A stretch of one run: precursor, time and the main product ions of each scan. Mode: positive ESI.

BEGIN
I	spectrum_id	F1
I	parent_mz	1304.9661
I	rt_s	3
M/Z	Intensity
701.9609	100
703.9586	37
683.9510	36
702.9673	19
711.9520	17
1304.9711	15
685.9471	12
713.9564	8
583.0190	6
643.9469	6
684.9448	6
218.9429	5
703.8341	5
644.0039	5
686.1704	5
602.0195	5
143.0208	5
686.1130	5
703.1965	4
478.8775	4
704.9581	4
1095.5620	4
619.4684	4
681.9332	4
684.7879	4
725.9594	4
1213.7296	4
683.8856	3
END

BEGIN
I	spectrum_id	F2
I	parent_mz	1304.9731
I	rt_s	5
M/Z	Intensity
701.9624	100
703.9601	41
1304.9707	24
683.9485	23
711.9621	18
685.9452	16
702.9586	16
713.9574	12
681.9533	7
684.9350	6
644.0176	6
704.9763	5
703.8610	5
582.0078	4
683.5594	4
644.3410	4
305.2086	4
684.8281	4
1253.2784	4
724.9904	4
751.6453	4
1157.5483	3
560.9861	3
702.0956	3
683.8459	3
703.7955	3
701.7972	3
622.0251	3
END

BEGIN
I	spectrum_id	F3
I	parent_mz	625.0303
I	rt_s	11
M/Z	Intensity
622.0280	100
623.0305	38
540.0048	18
477.9883	7
455.9882	6
558.0150	6
475.9937	5
541.0084	5
393.9712	4
413.9763	3
331.9522	3
415.9706	3
289.9450	3
290.9268	2
559.0175	2
329.9569	2
353.9576	2
478.9851	2
309.9536	2
351.9579	2
333.9483	1
457.9781	1
245.9370	1
395.9670	1
269.9361	1
391.9713	1
411.9831	1
373.9651	1
END

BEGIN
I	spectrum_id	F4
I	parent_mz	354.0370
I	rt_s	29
M/Z	Intensity
245.0212	100
227.0110	79
173.9849	42
195.0215	31
239.0095	29
209.0004	28
160.0747	26
241.0230	24
285.0159	23
155.9764	21
246.0239	21
267.0068	21
139.9792	20
143.9757	19
200.9927	17
219.0064	17
197.0003	16
221.0017	16
199.0151	15
240.9897	15
257.0231	14
251.0041	14
130.0493	13
225.0188	12
223.0148	11
287.0365	11
193.0014	11
197.9838	11
END

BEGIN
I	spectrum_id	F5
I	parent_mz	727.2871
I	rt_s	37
M/Z	Intensity
274.0923	100
217.1191	72
166.0517	33
275.0984	32
204.0876	30
506.2447	30
167.0344	30
186.0759	29
292.1037	28
197.0418	23
179.0358	21
138.0566	21
196.0618	21
121.0272	20
256.0778	16
238.0670	16
300.1175	16
205.0891	15
276.0986	14
126.0536	14
168.0666	13
488.2418	13
184.0581	13
343.1525	12
318.1301	12
98.0625	11
418.1907	11
199.1120	11
END

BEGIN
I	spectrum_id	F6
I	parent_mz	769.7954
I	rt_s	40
M/Z	Intensity
274.0914	100
405.1986	40
292.1019	31
591.2612	28
138.0558	24
168.0678	23
204.0852	22
256.0793	18
199.1049	17
166.0510	16
126.0530	14
196.0584	13
179.0354	13
214.0736	12
167.0351	11
622.0247	11
121.0298	11
197.0428	10
275.0982	10
367.1428	9
186.0721	9
592.2556	9
215.0550	9
406.1918	9
171.1133	9
369.1671	8
327.1591	8
232.0778	8
END

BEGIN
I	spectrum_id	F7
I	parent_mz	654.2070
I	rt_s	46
M/Z	Intensity
274.0902	100
316.0551	49
563.1620	45
197.0447	44
167.0317	32
204.0876	30
416.0770	24
276.0138	23
292.1022	22
286.0510	21
342.0743	19
348.1027	19
214.0670	18
126.0542	18
172.0694	17
275.0942	17
420.0545	17
360.0865	15
121.0284	15
150.0545	15
334.0686	15
622.0273	14
564.1663	14
161.0895	14
117.0761	12
342.0254	12
256.0128	11
270.0568	11
END

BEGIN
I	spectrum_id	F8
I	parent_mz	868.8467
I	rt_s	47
M/Z	Intensity
274.0907	100
204.0856	40
292.1009	38
555.2387	29
573.2530	26
217.1203	26
138.0556	24
186.0759	22
790.3652	21
789.3569	21
126.0557	20
197.0433	19
275.0931	18
201.1232	18
167.0350	17
369.1786	17
179.0364	16
495.1844	16
196.0560	16
256.0812	16
232.0819	14
603.3004	14
293.1070	14
184.0645	12
366.1412	12
168.0677	11
144.0658	11
182.0440	11
END

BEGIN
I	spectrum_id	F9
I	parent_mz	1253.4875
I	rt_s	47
M/Z	Intensity
204.0866	100
274.0919	80
495.1804	62
292.1025	55
306.1653	51
800.3371	29
186.0759	28
509.2428	24
126.0551	19
366.1382	15
496.1836	15
293.1056	14
1253.4927	14
948.3211	14
275.0928	13
189.0869	13
657.2339	13
138.0542	10
168.0646	9
801.3462	9
949.3322	8
497.1876	7
962.3920	7
187.0780	7
307.1693	6
205.0891	6
352.1269	5
256.0818	5
END

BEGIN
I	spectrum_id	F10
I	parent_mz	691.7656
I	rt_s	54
M/Z	Intensity
274.0916	100
167.0340	39
204.0889	37
292.1001	32
435.2032	29
219.1319	27
121.0285	25
197.0431	25
126.0555	23
186.0761	22
256.0830	19
217.1180	18
138.0533	18
196.0627	17
275.0948	14
399.1836	14
168.0684	14
214.0682	13
215.0576	12
238.0729	12
201.1233	11
166.0502	11
182.0462	10
300.1162	10
199.0719	9
254.1145	8
187.0807	8
366.1458	8
END

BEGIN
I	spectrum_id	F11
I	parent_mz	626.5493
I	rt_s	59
M/Z	Intensity
623.0313	100
624.0357	73
167.0316	29
274.0905	27
121.0290	25
186.0764	19
126.0540	18
625.0444	17
138.0545	16
542.0123	16
622.0352	15
541.0113	15
197.0440	14
144.0637	13
560.0316	12
291.9373	11
196.0617	10
351.9572	9
166.0504	9
292.0986	9
215.0538	9
369.1735	8
187.0831	8
154.0520	8
622.9425	8
168.0666	7
204.0846	7
331.9549	7
END

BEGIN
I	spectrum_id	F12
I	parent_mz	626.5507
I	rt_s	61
M/Z	Intensity
623.0309	100
624.0358	83
541.0090	22
138.0531	16
542.0108	16
274.0914	12
197.0414	12
204.0853	10
478.9871	9
625.0400	9
121.0296	9
540.0001	9
97.0279	9
172.0611	8
292.9269	8
393.9711	8
186.0761	8
214.0695	8
167.0300	7
455.9826	7
480.0001	7
456.9826	7
559.0214	7
624.9949	7
182.0467	7
477.9919	7
275.0973	6
144.0622	6
END

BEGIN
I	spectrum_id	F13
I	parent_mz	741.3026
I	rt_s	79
M/Z	Intensity
274.0942	100
204.0872	42
197.0443	30
189.0855	28
186.0766	28
534.2855	26
721.9473	23
695.9684	22
306.1598	21
144.1001	19
168.0685	19
535.2795	19
293.1061	18
677.9584	18
187.0789	17
167.0333	17
127.0583	16
292.1010	15
151.0367	14
219.1286	13
182.0425	13
366.1389	13
256.0755	12
498.2470	12
118.0759	12
397.0998	12
697.0057	11
129.0956	11
END

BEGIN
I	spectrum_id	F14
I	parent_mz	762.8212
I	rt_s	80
M/Z	Intensity
274.0917	100
577.3146	83
197.0444	48
167.0355	39
204.0841	39
121.0267	29
460.2325	25
179.0338	25
232.0790	23
292.0969	22
126.0558	20
172.0611	20
214.0717	19
290.1767	17
256.0818	16
270.1435	15
389.2039	15
138.0536	15
154.0562	15
325.1500	15
168.0723	15
257.0812	15
293.1125	14
168.0435	14
495.1740	14
578.3231	14
275.0946	14
187.0732	13
END

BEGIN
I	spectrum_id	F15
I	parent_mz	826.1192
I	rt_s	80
M/Z	Intensity
622.0281	100
188.0694	41
205.0962	21
623.0289	19
189.0744	8
204.0841	6
138.0567	6
146.0566	5
206.1013	5
366.1384	4
622.1725	4
292.0940	4
321.9823	3
274.0952	3
118.0693	3
323.9757	3
550.1813	3
154.0544	3
229.1512	3
624.0275	3
622.9434	3
654.0982	3
296.0727	3
501.6765	3
620.7726	3
621.8869	3
532.4692	3
144.9251	2
END

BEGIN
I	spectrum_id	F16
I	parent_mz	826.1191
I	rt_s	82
M/Z	Intensity
622.0281	100
188.0699	46
623.0286	12
189.0741	12
205.0962	11
540.0069	8
146.0605	6
621.9288	6
204.0922	4
132.0834	4
621.8854	4
168.0671	4
624.0283	3
324.1406	3
126.0559	3
307.1101	3
486.8678	3
157.0197	3
215.8658	3
179.0422	2
346.1089	2
407.1687	2
208.9759	2
163.0605	2
477.9759	2
619.9096	2
144.0556	2
274.0828	2
END

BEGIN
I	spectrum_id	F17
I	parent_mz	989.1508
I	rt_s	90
M/Z	Intensity
324.1369	100
307.1107	35
368.1277	21
325.1395	19
174.0586	19
191.0822	13
189.0690	12
209.0908	11
279.1165	10
160.0445	9
175.0860	9
308.1181	8
369.1344	8
261.1005	7
309.1037	7
106.0654	7
326.1343	7
148.0759	5
151.0867	4
259.0688	4
370.1224	4
204.0835	4
250.0986	4
289.0953	3
151.0562	3
147.0924	3
192.0480	3
262.0909	3
END

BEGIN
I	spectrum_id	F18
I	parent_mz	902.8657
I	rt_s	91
M/Z	Intensity
204.0866	100
203.1029	53
138.0557	47
791.3780	35
126.0582	28
145.0487	26
168.0670	26
588.3030	23
792.3832	23
163.0578	21
186.0746	20
386.2025	19
366.1398	17
127.0370	16
324.1408	14
269.1484	14
368.1312	12
622.0272	12
167.0387	12
570.1453	11
571.2764	11
255.1065	10
370.1295	10
589.2737	10
89.0244	10
96.0438	10
256.0829	9
273.1195	9
END

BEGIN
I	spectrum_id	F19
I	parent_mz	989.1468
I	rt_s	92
M/Z	Intensity
324.1366	100
307.1096	36
368.1262	23
175.0855	22
325.1418	18
151.0867	11
279.1163	10
160.0436	9
174.0586	8
326.1339	8
191.0854	8
106.0637	7
189.0710	6
209.0913	6
204.0884	6
369.1291	5
308.1126	5
147.0915	5
262.0923	5
289.1026	4
309.1023	4
278.1341	4
622.0229	3
210.0963	3
327.1414	3
164.0686	3
280.1230	3
134.0595	3
END

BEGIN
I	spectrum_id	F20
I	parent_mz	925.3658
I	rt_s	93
M/Z	Intensity
324.1379	100
534.2758	49
368.1259	45
307.1123	42
292.1026	39
274.0911	38
325.1360	28
204.0874	27
495.1768	20
175.0861	18
106.0653	17
366.1348	17
535.2806	17
229.1219	14
737.3511	14
278.1330	14
306.1667	13
126.0533	12
189.0706	12
201.1264	12
186.0789	12
275.0950	12
209.0923	12
369.1281	11
308.1129	11
250.0937	10
417.1977	10
160.0424	9
END

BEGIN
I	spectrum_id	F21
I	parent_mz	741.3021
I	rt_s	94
M/Z	Intensity
274.0913	100
534.2760	37
292.1023	32
197.0443	25
167.0339	21
204.0861	21
306.1660	17
189.0878	15
275.0946	14
229.1195	13
186.0766	13
121.0277	12
535.2783	11
201.1238	11
179.0336	11
399.1859	10
316.1501	10
256.0808	10
324.1375	9
232.0817	9
417.1984	9
215.0527	8
516.2662	8
495.1779	8
196.0605	7
126.0537	6
498.2543	6
214.0720	6
END

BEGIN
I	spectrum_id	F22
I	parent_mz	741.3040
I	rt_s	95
M/Z	Intensity
274.0911	100
534.2751	34
197.0445	26
292.1024	25
167.0334	23
229.1192	20
189.0855	16
204.0847	15
399.1858	14
186.0756	14
306.1662	13
275.0964	13
179.0331	12
214.0705	12
126.0541	12
215.0551	12
121.0277	11
196.0619	11
201.1242	10
535.2801	10
417.1984	10
219.1327	9
498.2583	8
324.1375	8
182.0474	8
256.0811	8
316.1484	7
166.0498	7
END

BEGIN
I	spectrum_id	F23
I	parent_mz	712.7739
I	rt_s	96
M/Z	Intensity
274.0906	100
316.1031	68
204.0873	53
179.0341	48
197.0430	44
435.2105	42
186.0760	34
219.1333	33
167.0326	32
201.1231	30
196.0596	27
537.1965	25
256.0805	25
334.1127	23
138.0561	21
417.1931	21
126.0563	19
292.1018	19
144.0612	18
399.1859	16
182.0447	16
121.0282	15
275.0708	14
324.1361	13
318.1326	13
166.0494	13
300.1180	12
298.0890	11
END

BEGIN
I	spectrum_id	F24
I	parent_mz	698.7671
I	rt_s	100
M/Z	Intensity
274.0919	100
292.1018	27
167.0340	27
197.0442	24
204.0859	22
316.1328	18
247.1108	16
449.2051	16
121.0282	15
186.0766	14
256.0822	13
275.0952	10
185.0914	9
126.0544	9
215.0551	9
179.0338	9
203.1025	9
446.2593	8
172.0610	8
334.1415	8
214.0702	8
366.1374	8
196.0600	7
232.0810	7
228.1329	7
104.0524	7
428.2485	6
495.1798	6
END

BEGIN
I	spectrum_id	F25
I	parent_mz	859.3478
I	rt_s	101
M/Z	Intensity
204.0859	100
138.0533	38
186.0757	32
163.0605	29
168.0642	27
126.0543	24
704.3450	24
116.0704	21
366.1405	20
589.2787	19
145.0502	16
127.0416	16
705.3475	16
274.0950	15
368.1900	15
324.1346	13
386.2019	13
571.2690	13
307.1124	13
292.1044	11
325.1125	11
273.1185	10
325.1394	10
205.0894	10
174.0640	9
501.2644	9
139.0556	9
206.0887	8
END

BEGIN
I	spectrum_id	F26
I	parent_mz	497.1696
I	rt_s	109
M/Z	Intensity
106.0642	100
174.0581	68
307.1109	46
324.1353	46
160.0421	41
128.0529	38
147.0908	33
279.1168	32
136.0769	26
189.0711	26
175.0845	23
146.0585	23
259.0664	21
203.0823	20
114.0360	19
274.0891	18
231.1131	17
106.0402	16
333.0886	16
241.0617	16
151.0879	15
217.0982	15
268.0845	15
228.1381	14
120.0817	14
334.0871	14
116.0689	14
227.1102	14
END

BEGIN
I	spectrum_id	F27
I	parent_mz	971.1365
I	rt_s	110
M/Z	Intensity
622.0287	100
350.1157	33
106.0651	22
192.0483	19
174.0546	17
623.0315	16
160.0426	13
351.1180	4
211.0700	3
193.0521	3
333.0897	3
164.0518	2
175.0574	2
191.0818	2
305.0927	2
274.0903	2
204.0880	2
161.0455	2
352.1145	2
624.0316	1
107.0670	1
292.1022	1
334.0918	1
289.0984	1
194.0422	1
377.1430	1
END

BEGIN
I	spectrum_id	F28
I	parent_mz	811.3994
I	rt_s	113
M/Z	Intensity
274.0914	100
204.0865	58
186.0754	34
292.1024	28
215.1388	24
167.0327	22
197.0447	22
144.0665	22
751.4353	21
126.0532	20
256.0818	17
308.1941	16
168.0647	15
650.3815	15
275.0975	13
138.0540	12
366.1348	11
179.0345	11
511.2892	11
315.1662	11
211.1457	10
196.0596	9
752.4366	9
293.1113	8
421.2798	8
184.0590	7
537.2979	7
276.0970	7
END

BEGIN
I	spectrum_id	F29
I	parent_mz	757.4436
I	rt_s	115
M/Z	Intensity
274.1382	100
213.1583	63
185.1644	39
160.0430	27
371.2265	24
466.3046	23
258.1472	20
353.2149	19
345.1734	19
185.0916	19
116.0696	18
467.3042	17
110.0717	16
254.1483	16
395.2637	15
242.1331	14
86.0947	14
485.3116	14
284.1276	13
157.0931	13
204.0879	13
275.1400	13
413.2781	13
163.0864	12
201.1275	12
214.1615	12
354.2201	12
255.1467	12
END

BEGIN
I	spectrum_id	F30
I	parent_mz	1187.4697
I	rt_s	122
M/Z	Intensity
462.2674	100
480.2744	59
498.2866	52
478.2602	23
481.2799	17
463.2671	16
337.2517	15
516.2966	13
496.2679	12
1031.5867	12
514.2827	11
160.0414	10
499.2906	10
1013.5760	9
460.2507	9
1029.5729	9
350.1158	8
1111.5399	8
1014.5823	5
1032.5883	5
1011.5596	4
517.2971	4
338.2570	4
1109.5210	4
479.2648	4
1012.5604	4
464.2670	4
1112.5356	4
END

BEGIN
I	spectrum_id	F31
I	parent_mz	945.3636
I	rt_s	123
M/Z	Intensity
160.0428	100
350.1155	45
462.2653	27
480.2765	12
191.0809	12
463.2685	9
351.1177	9
161.0452	9
498.2859	9
337.2509	4
481.2785	4
162.0385	4
464.2680	3
352.1129	3
338.2565	3
516.2980	2
865.4072	2
114.0358	2
499.2907	2
126.0225	2
866.4097	1
319.2401	1
192.0837	1
END

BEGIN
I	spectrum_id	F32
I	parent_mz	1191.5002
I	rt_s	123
M/Z	Intensity
462.2667	100
480.2764	77
498.2877	66
463.2697	35
481.2797	24
499.2903	20
516.2992	16
1013.5776	14
337.2510	13
464.2676	11
1031.5853	11
1111.5394	8
1032.5931	8
482.2781	8
1014.5847	7
1112.5452	6
500.2868	6
517.3013	5
338.2560	4
1015.5812	3
995.5676	3
1033.5916	3
1093.5322	3
996.5651	3
518.2993	3
478.2591	2
1113.5486	2
1094.5349	2
END

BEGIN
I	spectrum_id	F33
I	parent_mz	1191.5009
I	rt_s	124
M/Z	Intensity
462.2667	100
480.2763	69
498.2861	58
481.2807	31
463.2697	30
337.2514	22
499.2890	16
516.2992	13
464.2676	11
482.2776	11
1031.5913	11
1013.5746	9
1014.5729	9
1032.5886	7
500.2884	5
1111.5471	4
1112.5388	4
338.2513	4
1033.5870	3
483.2822	3
1093.5281	3
126.0224	3
995.5604	3
382.1958	2
1016.6008	2
481.2083	2
1015.5791	2
1113.5486	2
END

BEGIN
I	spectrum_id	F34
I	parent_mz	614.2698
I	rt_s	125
M/Z	Intensity
462.2655	100
337.2509	49
463.2670	43
480.2739	27
126.0223	22
319.2422	20
227.1425	19
338.2553	13
464.2664	12
227.1789	11
213.1661	10
208.0622	9
159.1147	9
209.1306	8
481.2805	8
199.1492	7
229.1573	5
241.1964	5
217.1613	5
228.1485	5
147.1155	4
214.1665	4
274.1098	4
339.2607	4
498.2845	4
241.1570	4
534.1902	4
502.2590	4
END

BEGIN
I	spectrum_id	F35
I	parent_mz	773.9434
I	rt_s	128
M/Z	Intensity
480.2764	100
462.2660	54
126.0217	53
481.2793	32
337.2516	25
355.2626	18
463.2680	17
498.2867	11
482.2768	10
319.2407	7
356.2652	7
208.0634	6
499.2914	6
338.2550	6
161.1319	5
159.1167	5
450.2631	4
147.1153	4
175.1483	4
128.0174	4
464.2691	4
309.2566	3
314.1394	3
320.2448	3
483.2750	3
478.2620	3
325.2513	3
373.2722	2
END

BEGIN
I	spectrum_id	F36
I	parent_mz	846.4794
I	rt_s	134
M/Z	Intensity
462.2655	100
463.2679	32
337.2519	32
480.2769	25
267.1712	13
498.2881	11
464.2672	9
481.2787	8
338.2567	7
126.0215	7
331.1866	6
227.1432	5
319.2405	5
320.2441	5
268.1789	5
482.2792	4
499.2871	4
352.1580	3
227.1782	3
285.1848	3
368.1925	3
313.1816	3
213.1629	2
354.1670	2
516.2993	2
208.0603	2
355.2618	2
209.1324	2
END

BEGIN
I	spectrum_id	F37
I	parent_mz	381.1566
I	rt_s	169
M/Z	Intensity
299.1386	100
202.1218	44
227.1198	41
97.0303	26
300.1452	21
270.1322	21
113.0243	20
269.1266	20
241.1327	18
286.1267	18
217.1111	17
239.1175	17
219.1051	17
253.1331	17
225.1026	16
267.1168	15
281.1198	15
251.1105	14
160.0463	14
193.0888	13
203.1220	13
201.1627	13
272.1501	12
285.1168	12
238.1056	12
254.1435	12
253.1950	12
175.1124	11
END

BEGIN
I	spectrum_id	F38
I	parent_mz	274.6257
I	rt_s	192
M/Z	Intensity
214.9404	100
256.0033	93
237.9919	74
196.9299	63
184.0733	63
104.1061	58
252.9560	46
124.9989	42
232.9520	39
188.9247	38
270.9652	32
178.9203	32
167.0226	26
206.9296	25
170.9136	21
216.9790	20
86.0974	20
254.0048	19
164.9833	18
121.1020	18
190.9617	18
149.0148	17
257.0053	17
240.0988	16
240.9587	16
181.0264	15
152.9018	15
180.9591	14
END

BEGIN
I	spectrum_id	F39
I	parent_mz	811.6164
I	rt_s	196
M/Z	Intensity
494.3218	100
184.0742	94
104.1064	32
495.3262	31
185.0760	12
476.3125	11
496.3329	8
318.2987	6
86.0965	4
165.0956	4
105.1117	3
277.2188	3
258.1117	3
311.2550	3
344.1337	3
519.8582	3
136.0794	3
263.1127	3
300.2878	3
319.3005	3
477.3057	3
496.8580	3
497.3352	3
653.8391	3
560.2748	3
149.1144	2
227.1812	2
366.1332	2
END

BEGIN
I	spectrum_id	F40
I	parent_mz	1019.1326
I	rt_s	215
M/Z	Intensity
496.3396	100
104.1070	68
184.0735	48
497.3429	30
1019.1302	18
653.3591	16
478.3286	11
550.2589	11
519.3249	9
518.3221	8
510.3573	6
520.3291	5
654.3611	5
498.3444	5
479.3312	4
460.2502	4
185.0760	3
105.1087	3
991.6683	3
459.2478	3
282.0191	3
551.2603	3
992.6776	2
258.1121	2
1015.6589	2
956.5143	2
512.2429	1
86.0967	1
END

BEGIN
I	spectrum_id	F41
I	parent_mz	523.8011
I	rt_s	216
M/Z	Intensity
184.0737	100
478.3278	55
104.1073	47
512.2416	20
494.2324	20
479.3322	16
496.3385	13
435.1581	13
256.0039	13
124.9998	12
214.9405	11
163.0162	10
86.0971	10
419.2570	10
313.2733	8
252.9560	8
453.1694	7
491.1811	7
274.0135	7
495.2379	6
196.9315	6
240.0993	6
185.0771	5
513.2455	5
232.9497	5
211.0334	5
234.9437	5
480.3326	5
END

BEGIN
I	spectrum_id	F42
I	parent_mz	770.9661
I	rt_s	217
M/Z	Intensity
184.0736	100
496.3401	81
104.1071	75
497.3422	25
550.2580	25
478.3290	20
653.3597	15
282.0178	12
494.2300	11
512.2447	7
258.1097	7
185.0762	6
498.3443	6
86.0950	5
479.3311	4
313.2702	4
513.2453	4
654.3589	4
419.2635	3
86.0815	3
453.1750	3
551.2699	3
105.1091	3
630.2252	3
495.2357	3
461.2636	3
483.1804	3
568.2742	2
END

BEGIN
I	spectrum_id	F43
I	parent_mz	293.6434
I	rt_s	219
M/Z	Intensity
237.9926	100
256.0021	99
214.9401	73
274.0129	68
196.9296	62
232.9519	56
188.9247	45
252.9575	37
164.9855	35
235.9936	34
184.0746	32
170.9121	29
86.0980	25
229.9842	25
244.9482	22
254.0064	21
104.1076	20
124.9961	19
226.9414	18
272.0140	16
185.0715	14
206.9283	14
212.9433	14
176.9249	13
256.1053	13
127.9825	12
186.9299	11
102.0915	11
END

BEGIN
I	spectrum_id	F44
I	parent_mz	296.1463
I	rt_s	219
M/Z	Intensity
256.0015	100
237.9921	69
214.9404	57
196.9310	32
184.0726	31
86.0981	28
274.0132	28
252.9577	24
232.9499	24
104.1054	22
170.9155	19
125.0003	16
229.9933	16
226.9424	15
188.9261	14
146.9737	13
241.9561	13
130.9992	12
257.0089	12
222.9486	12
240.9550	12
206.9302	11
180.9596	11
166.0644	10
178.9184	10
212.9418	10
190.9641	10
149.0171	9
END

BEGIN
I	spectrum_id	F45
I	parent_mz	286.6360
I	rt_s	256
M/Z	Intensity
188.9250	100
180.0809	85
213.9564	63
198.1160	51
170.9157	47
268.3022	43
195.9424	40
244.9528	38
206.9356	35
190.9617	30
226.9418	27
181.0838	26
182.0967	22
231.9699	22
180.9072	21
197.1088	20
211.9435	18
208.9310	18
183.1038	17
228.9752	17
136.9335	16
164.9848	15
269.3039	14
269.9833	13
196.0993	12
175.9202	12
251.9712	12
195.0973	11
END

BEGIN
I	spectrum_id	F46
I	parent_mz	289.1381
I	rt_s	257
M/Z	Intensity
180.0806	100
198.1150	43
188.9237	40
183.1053	39
213.9539	37
226.9398	34
206.9373	33
199.1188	26
184.0751	25
190.9635	25
195.9453	23
172.9499	22
104.1090	19
197.1061	17
177.9355	17
136.9284	16
170.9136	15
244.9514	15
192.9565	14
216.9774	14
269.9814	14
106.0652	13
181.0851	13
214.9440	13
118.9213	10
162.9437	10
182.0966	10
139.0296	10
END

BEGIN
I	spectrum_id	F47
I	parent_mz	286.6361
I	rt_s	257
M/Z	Intensity
180.0797	100
198.1145	45
268.2964	32
188.9238	28
181.0844	26
197.1055	24
213.9577	24
183.1046	22
170.9156	19
136.9299	15
182.0905	13
211.9455	12
168.0839	11
190.9646	10
196.1001	10
198.0809	10
206.9358	9
224.9865	9
205.9458	8
269.2979	8
142.9043	8
195.9459	8
198.9687	8
282.1175	8
100.9568	7
172.9244	7
228.9816	7
195.0945	7
END

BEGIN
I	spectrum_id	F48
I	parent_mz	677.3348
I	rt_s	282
M/Z	Intensity
483.2908	100
501.3003	55
484.2937	48
184.0736	48
481.2789	35
519.3101	23
515.2845	19
255.0347	15
543.3191	15
485.2776	14
237.0203	12
342.1296	10
247.1152	10
516.2805	10
279.0338	10
520.3120	10
307.0227	10
503.2853	9
479.2725	9
487.2797	9
121.0679	9
293.0122	9
283.0265	9
482.2749	9
413.2170	8
165.0907	8
305.0983	7
483.0836	7
END

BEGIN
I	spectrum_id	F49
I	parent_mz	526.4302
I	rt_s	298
M/Z	Intensity
184.0729	100
133.0853	33
104.1081	32
341.3042	27
327.1972	27
89.0576	19
185.0779	15
342.3061	15
386.1058	12
145.1051	10
358.1639	10
114.0514	10
108.9317	10
240.1506	10
99.0748	9
106.0537	9
111.0809	9
194.0585	9
173.0972	9
243.0105	9
382.3412	9
506.3609	9
178.1110	8
260.1591	8
201.8639	8
221.1320	8
225.0612	8
287.9539	8
END

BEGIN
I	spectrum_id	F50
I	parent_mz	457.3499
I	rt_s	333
M/Z	Intensity
457.3476	100
149.1339	9
147.0426	9
367.6629	9
294.1813	8
105.0288	8
169.1042	8
187.0764	8
248.2443	8
165.0886	8
136.1190	7
160.0790	7
201.1629	7
306.1665	7
335.1646	7
247.2476	7
337.1934	5
END

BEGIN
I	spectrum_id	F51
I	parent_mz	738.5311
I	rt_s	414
M/Z	Intensity
184.0736	100
185.0764	20
186.0791	11
433.2996	7
126.0205	6
735.5641	4
187.0830	4
124.9993	4
434.2949	3
601.5142	3
133.1006	3
463.2774	3
462.2685	3
111.1166	2
482.2667	2
229.0054	2
355.2584	2
480.2722	2
349.1985	2
736.5750	2
337.2549	2
199.1496	2
229.1515	2
281.1072	2
117.0913	2
146.8423	2
259.1323	2
267.0863	2
END

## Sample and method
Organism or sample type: Mus musculus
Mass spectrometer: impact
Genotype: ApoE knockout
Material: feces
Study: ApoE-Knockout Mice Hypoxia Antibiotics
